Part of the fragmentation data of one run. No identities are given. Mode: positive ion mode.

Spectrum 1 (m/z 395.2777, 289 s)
#Product m/z,Abundance
120.080,366
123.080,361
123.119,366
125.098,604
127.112,429
131.087,409
135.082,492
145.098,419
151.110,478
154.120,561
183.135,497
197.132,483
209.156,531
221.157,375
359.215,439
359.257,370
361.272,366
377.268,999
377.322,444
393.202,419
393.226,985
395.280,419

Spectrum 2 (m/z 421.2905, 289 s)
#Product m/z,Abundance
125.094,83
129.059,87
145.100,93
199.112,101
200.113,81
205.128,82
207.143,92
223.093,87
231.168,94
233.115,119
235.096,102
267.165,104
301.073,86
311.223,85
320.214,109
347.217,103
361.238,89
403.284,188
419.131,85
419.241,297
419.279,312
421.290,999

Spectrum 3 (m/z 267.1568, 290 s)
#Product m/z,Abundance
95.082,126
96.052,120
101.057,136
111.075,128
113.057,134
121.080,124
155.105,142
159.090,124
163.113,132
165.089,138
190.103,136
209.115,152
213.126,118
231.141,134
233.156,207
233.192,118
236.121,126
242.131,152
248.242,154
250.103,122
251.195,177
267.154,999

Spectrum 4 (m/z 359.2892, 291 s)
#Product m/z,Abundance
83.047,164
89.057,89
109.099,99
137.060,98
155.111,157
160.096,999
161.101,99
167.067,100
188.077,105
203.117,93
207.083,106
209.122,100
216.111,109
217.126,89
236.204,89
246.139,102
255.175,90
270.039,96
342.205,102
343.186,137
357.190,92
357.258,525

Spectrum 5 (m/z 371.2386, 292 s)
#Product m/z,Abundance
91.053,63
121.065,60
127.112,53
139.108,60
149.098,54
151.911,56
162.106,78
163.110,60
176.073,58
187.080,65
211.125,56
234.077,55
240.111,64
263.144,60
293.206,87
317.219,64
355.241,107
364.202,54
369.189,89
369.233,61
369.713,66
371.238,999

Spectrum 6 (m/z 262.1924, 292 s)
#Product m/z,Abundance
83.087,68
95.088,62
107.070,92
125.101,96
127.076,66
133.096,73
142.149,72
149.101,68
172.080,86
175.114,71
181.165,72
193.091,63
193.127,68
221.069,71
222.097,70
226.219,90
227.057,77
227.171,66
227.198,69
243.116,70
245.178,65
262.192,999

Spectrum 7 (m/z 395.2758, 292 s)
#Product m/z,Abundance
93.069,586
99.080,603
115.074,580
119.084,524
123.079,636
137.094,430
141.091,514
165.132,452
171.140,452
190.133,430
207.134,837
215.177,603
252.123,508
277.156,474
277.212,497
323.670,441
359.253,452
368.193,491
377.232,514
377.268,647
378.275,452
393.226,999

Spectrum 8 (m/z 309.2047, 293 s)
#Product m/z,Abundance
91.055,201
104.998,201
107.047,204
143.111,201
147.116,322
151.074,212
155.106,253
165.093,220
167.116,248
178.082,226
206.157,201
209.151,209
211.130,275
233.113,223
255.173,350
275.193,226
290.210,234
291.196,261
292.256,388
293.212,234
307.187,308
309.201,999

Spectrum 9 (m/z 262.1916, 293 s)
#Product m/z,Abundance
85.063,83
113.104,98
135.049,88
135.116,75
159.121,74
167.033,74
167.139,70
171.027,89
173.134,82
195.166,66
203.106,74
208.203,70
224.218,117
226.213,182
227.220,125
228.233,71
239.097,85
240.865,71
246.176,73
251.111,83
260.102,71
262.194,999

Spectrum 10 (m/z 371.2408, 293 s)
#Product m/z,Abundance
99.044,142
105.039,68
129.056,82
149.140,71
165.133,69
173.098,78
181.044,87
192.060,76
195.161,87
213.103,67
227.153,70
229.144,115
231.165,77
255.109,73
258.131,95
269.109,67
285.172,89
334.195,83
353.231,100
355.207,112
369.254,105
371.239,999

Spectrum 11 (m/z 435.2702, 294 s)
#Product m/z,Abundance
89.057,41
109.103,43
155.140,114
196.181,47
221.119,45
249.147,46
270.124,41
275.120,43
277.175,47
301.177,43
305.168,53
319.188,87
335.175,72
336.197,47
353.227,63
361.197,46
395.287,43
397.230,44
399.249,54
417.256,64
433.257,163
435.271,999

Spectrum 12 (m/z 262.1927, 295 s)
#Product m/z,Abundance
85.028,120
109.095,140
117.069,140
137.129,129
138.104,142
161.060,118
178.090,149
183.184,146
191.143,122
198.088,138
205.156,125
226.222,146
227.108,120
227.129,140
228.164,122
232.103,151
236.125,135
243.144,219
245.169,138
246.126,140
246.148,129
262.194,999

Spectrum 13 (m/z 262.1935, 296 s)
#Product m/z,Abundance
99.081,108
105.073,116
107.070,120
145.097,125
155.136,112
158.072,114
174.054,118
180.075,116
192.035,118
205.123,127
209.119,122
213.149,118
220.090,129
223.216,194
225.150,150
227.177,192
228.234,116
237.097,125
243.243,158
245.107,131
260.272,188
262.192,999

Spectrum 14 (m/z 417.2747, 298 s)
#Product m/z,Abundance
85.066,94
86.058,107
99.080,105
105.031,74
110.105,81
139.080,74
144.067,77
171.113,103
200.130,102
227.126,321
229.143,113
246.140,79
261.161,87
312.294,96
321.089,75
355.191,81
398.293,204
399.237,463
400.239,120
415.208,78
415.264,142
417.279,999

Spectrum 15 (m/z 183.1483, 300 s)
#Product m/z,Abundance
85.065,73
95.051,71
100.074,61
109.100,66
113.060,55
119.083,59
129.063,76
137.130,55
138.127,63
147.112,62
152.093,71
155.066,64
155.138,66
156.066,64
156.138,999
157.142,107
165.090,208
166.098,125
167.108,61
173.087,69
180.091,69
183.147,902

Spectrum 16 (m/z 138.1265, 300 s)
#Product m/z,Abundance
82.068,297
94.063,155
95.084,250
96.872,43
108.078,198
110.098,172
111.102,357
117.004,241
121.102,198
124.107,69
138.127,999

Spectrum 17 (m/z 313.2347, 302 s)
#Product m/z,Abundance
93.069,204
109.099,157
115.045,148
117.073,128
126.063,124
130.125,124
139.071,155
173.117,124
175.102,124
204.050,124
211.174,135
231.216,146
239.183,159
251.198,135
277.171,204
277.210,164
278.225,153
294.241,202
295.162,217
295.223,221
311.190,139
313.233,999

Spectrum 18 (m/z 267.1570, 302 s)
#Product m/z,Abundance
104.106,209
119.082,222
126.962,242
135.086,219
141.089,225
149.089,212
152.048,242
168.076,299
172.152,215
184.071,266
186.115,229
203.091,222
209.119,316
221.203,219
225.090,239
225.198,225
239.226,272
249.145,229
251.163,373
251.187,279
255.083,235
267.156,999

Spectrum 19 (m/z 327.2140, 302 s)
#Product m/z,Abundance
95.085,326
98.070,262
125.091,262
139.106,568
151.119,294
167.075,290
173.064,258
187.094,270
189.169,290
200.133,266
205.117,649
215.130,266
257.081,274
267.262,306
279.134,270
285.282,483
289.176,403
307.191,302
309.206,620
325.196,306
325.225,346
327.214,999

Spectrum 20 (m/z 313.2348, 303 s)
#Product m/z,Abundance
93.071,223
97.104,167
121.097,269
135.115,199
139.112,134
149.034,153
157.081,204
173.120,142
201.121,258
212.159,184
249.213,160
250.113,153
251.199,199
275.198,234
277.214,188
294.230,144
295.186,178
295.229,292
295.258,160
296.230,164
311.220,153
313.236,999

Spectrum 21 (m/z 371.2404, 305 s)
#Product m/z,Abundance
97.062,206
105.067,195
113.057,189
121.099,235
123.115,198
150.135,189
163.109,220
177.049,189
181.120,206
182.103,192
183.118,200
184.073,381
193.166,192
197.113,255
272.245,203
291.210,272
293.211,249
307.172,215
317.253,215
351.256,215
353.232,352
371.239,999

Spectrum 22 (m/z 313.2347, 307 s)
#Product m/z,Abundance
85.065,156
95.057,139
107.084,153
121.101,109
123.079,156
125.099,132
144.093,127
145.104,158
149.023,310
171.136,109
205.086,103
209.117,117
238.118,106
260.211,134
277.218,203
278.216,121
279.201,157
293.210,107
294.240,152
295.224,317
311.267,118
313.234,999

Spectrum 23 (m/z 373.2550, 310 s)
#Product m/z,Abundance
99.082,108
107.051,90
111.080,126
119.091,105
125.095,96
171.113,90
208.112,93
211.134,93
215.171,101
219.144,108
229.190,93
240.227,96
271.188,89
294.224,115
338.337,111
349.110,91
353.278,127
361.197,133
371.204,105
371.235,194
371.269,132
373.256,999

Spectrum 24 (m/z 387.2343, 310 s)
#Product m/z,Abundance
93.071,95
114.092,144
118.086,94
137.095,95
147.115,116
159.123,92
170.059,89
171.117,157
185.130,89
195.103,106
207.135,147
252.994,95
293.235,98
351.242,124
366.274,111
371.236,139
371.310,121
381.170,98
385.229,175
385.239,155
385.294,232
387.235,999

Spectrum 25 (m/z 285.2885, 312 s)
#Product m/z,Abundance
95.086,138
107.084,142
109.069,170
109.110,131
110.101,116
111.086,161
115.075,121
127.108,144
157.103,121
203.188,168
209.117,181
210.104,146
221.112,136
240.229,999
241.232,198
249.111,136
250.192,138
266.156,166
267.195,174
269.180,129
277.202,136
285.288,844

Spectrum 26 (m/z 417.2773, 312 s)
#Product m/z,Abundance
95.090,119
100.090,113
109.073,111
118.091,101
124.074,125
125.062,101
127.113,111
141.089,119
155.106,101
205.159,116
207.103,101
227.124,145
231.177,105
245.132,144
261.142,107
378.214,108
383.290,108
395.181,102
399.236,273
415.240,166
415.252,184
417.283,999

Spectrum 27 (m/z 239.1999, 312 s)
#Product m/z,Abundance
103.042,476
107.066,476
107.084,760
111.119,443
123.117,529
125.101,496
131.084,384
137.134,476
152.061,476
155.109,410
157.064,516
176.072,351
178.121,999
179.129,384
193.125,443
199.133,456
203.183,602
210.088,694
211.203,384
221.187,364
226.121,351
239.197,708

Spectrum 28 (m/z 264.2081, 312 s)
#Product m/z,Abundance
107.082,18
111.115,20
122.106,32
125.063,23
159.103,23
177.129,36
193.097,19
203.110,17
204.130,27
210.104,19
210.219,48
211.148,17
219.214,20
224.810,18
226.255,27
228.231,999
229.236,158
230.249,17
244.084,19
246.201,21
247.204,19
264.208,558

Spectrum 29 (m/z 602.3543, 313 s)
#Product m/z,Abundance
107.086,339
125.096,312
133.085,431
153.087,280
170.116,711
171.104,447
173.092,361
189.114,280
197.115,224
227.129,552
272.261,428
277.177,285
331.196,237
401.216,229
414.247,452
415.237,382
483.367,312
541.307,229
585.342,434
599.369,250
600.329,407
602.348,999

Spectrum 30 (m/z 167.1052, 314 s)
#Product m/z,Abundance
84.955,106
93.071,343
95.048,185
107.046,142
107.080,103
109.025,144
111.043,95
113.964,122
124.087,122
125.085,144
125.987,95
131.090,231
139.979,163
143.992,139
149.019,122
149.096,182
149.133,193
151.992,131
167.107,999

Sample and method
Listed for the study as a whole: Homo sapiens, environmental samples
Acquired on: maXis
Preparation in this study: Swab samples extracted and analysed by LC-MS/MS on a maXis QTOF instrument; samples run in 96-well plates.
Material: house wall surface
Dataset: Amazon skin and environmental samples
Accession: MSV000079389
